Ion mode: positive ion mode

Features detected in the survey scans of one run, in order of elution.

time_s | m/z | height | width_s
1091 | 138.978 | 1.1e1 | 5
1092 | 100.508 | 1.5e1 | 12
1093 | 100.505 | 1.6e1 | 7
1093 | 144.935 | 1.4e1 | 5
1094 | 256.892 | 1.6e1 | 5
1094 | 103.959 | 1.2e1 | 4
1094 | 108.959 | 9.1e0 | 2
1094 | 218.868 | 9.1e0 | 3
1094 | 234.947 | 3.6e1 | 7
1094 | 410.772 | 2.1e1 | 9
1094 | 140.955 | 1.8e1 | 9
1094 | 230.893 | 1.1e1 | 7
1095 | 311.846 | 1.3e1 | 5
1096 | 153.942 | 1.4e1 | 8
1096 | 146.941 | 1.3e1 | 5
1096 | 117.936 | 2.8e1 | 7
1097 | 186.955 | 5.2e1 | 2
1097 | 159.967 | 4.3e1 | 5
1097 | 118.943 | 2.3e1 | 4
1097 | 398.747 | 1.7e1 | 5
1097 | 184.988 | 1.1e1 | 3
1097 | 144.931 | 1.0e1 | 4
1098 | 293.847 | 3.3e1 | 4
1098 | 263.864 | 3.1e1 | 7
1098 | 287.885 | 2.8e1 | 4
1099 | 186.957 | 5.4e1 | 21
1099 | 126.966 | 1.9e1 | 6
1099 | 108.963 | 1.0e1 | 5
1099 | 100.931 | 1.6e1 | 8
1100 | 275.889 | 1.5e1 | 4
1100 | 304.890 | 1.2e1 | 5
1100 | 236.940 | 1.2e1 | 8
1100 | 336.856 | 1.1e1 | 4
1101 | 135.944 | 1.4e1 | 8
1101 | 125.963 | 1.2e1 | 5
1102 | 159.964 | 3.5e1 | 6
1103 | 114.967 | 3.6e1 | 12
1103 | 234.945 | 2.7e1 | 5
1104 | 412.749 | 9.7e0 | 9
1104 | 263.863 | 3.4e1 | 6
1104 | 111.020 | 1.5e1 | 5
1104 | 334.864 | 1.2e1 | 4
1105 | 310.844 | 2.3e1 | 7
1105 | 182.985 | 3.5e1 | 4
1105 | 131.969 | 1.4e1 | 6
1106 | 118.944 | 4.2e1 | 10
1106 | 408.781 | 2.6e1 | 4
1106 | 146.940 | 2.1e1 | 4
1109 | 159.968 | 2.4e1 | 8
1109 | 195.919 | 1.0e1 | 6
1109 | 118.941 | 4.8e1 | 3
1110 | 146.936 | 1.6e1 | 6
1110 | 217.861 | 9.2e0 | 3
1110 | 117.934 | 3.9e1 | 7
1110 | 182.978 | 3.8e1 | 6
1111 | 235.869 | 1.5e1 | 4
1111 | 414.748 | 2.2e1 | 4
1112 | 241.883 | 1.6e1 | 6
1112 | 246.863 | 3.4e1 | 6
1112 | 256.887 | 1.1e1 | 4
1112 | 336.852 | 9.1e0 | 4
1112 | 126.965 | 9.1e0 | 3
1113 | 112.958 | 1.6e1 | 3
1113 | 140.959 | 1.2e1 | 3
1114 | 107.952 | 2.2e1 | 3
1115 | 146.938 | 3.1e1 | 15
1115 | 112.955 | 1.5e1 | 3
1115 | 195.908 | 9.1e0 | 4
1116 | 145.931 | 4.1e1 | 25
1116 | 303.891 | 1.3e1 | 3
1116 | 111.971 | 2.0e1 | 4
1116 | 184.990 | 1.6e1 | 3
1117 | 128.951 | 5.2e1 | 29
1117 | 143.959 | 3.9e1 | 31
1117 | 115.964 | 1.3e1 | 6
1118 | 112.960 | 1.3e1 | 4
1120 | 414.747 | 2.1e1 | 6
1120 | 159.968 | 1.2e1 | 5
1121 | 263.864 | 2.7e1 | 3
1122 | 186.955 | 3.1e1 | 3
1122 | 112.955 | 1.1e1 | 4
1122 | 135.947 | 3.3e1 | 15
1124 | 130.967 | 4.9e1 | 13
1125 | 241.887 | 1.2e1 | 3
1125 | 145.935 | 4.0e1 | 3
1125 | 111.965 | 1.0e1 | 2
1127 | 310.845 | 9.1e0 | 4
1127 | 116.947 | 9.1e0 | 5
1127 | 146.937 | 3.0e1 | 12
1128 | 235.871 | 1.3e1 | 4
1129 | 163.937 | 1.2e1 | 5
1129 | 154.968 | 1.1e1 | 5
1129 | 139.965 | 3.6e1 | 8
1130 | 142.963 | 2.9e1 | 12
1131 | 193.919 | 1.9e1 | 5
1131 | 246.863 | 1.9e1 | 3
1133 | 100.930 | 2.6e1 | 2
1133 | 139.963 | 2.3e1 | 4
1134 | 130.966 | 4.5e1 | 18
1134 | 186.962 | 3.1e1 | 5
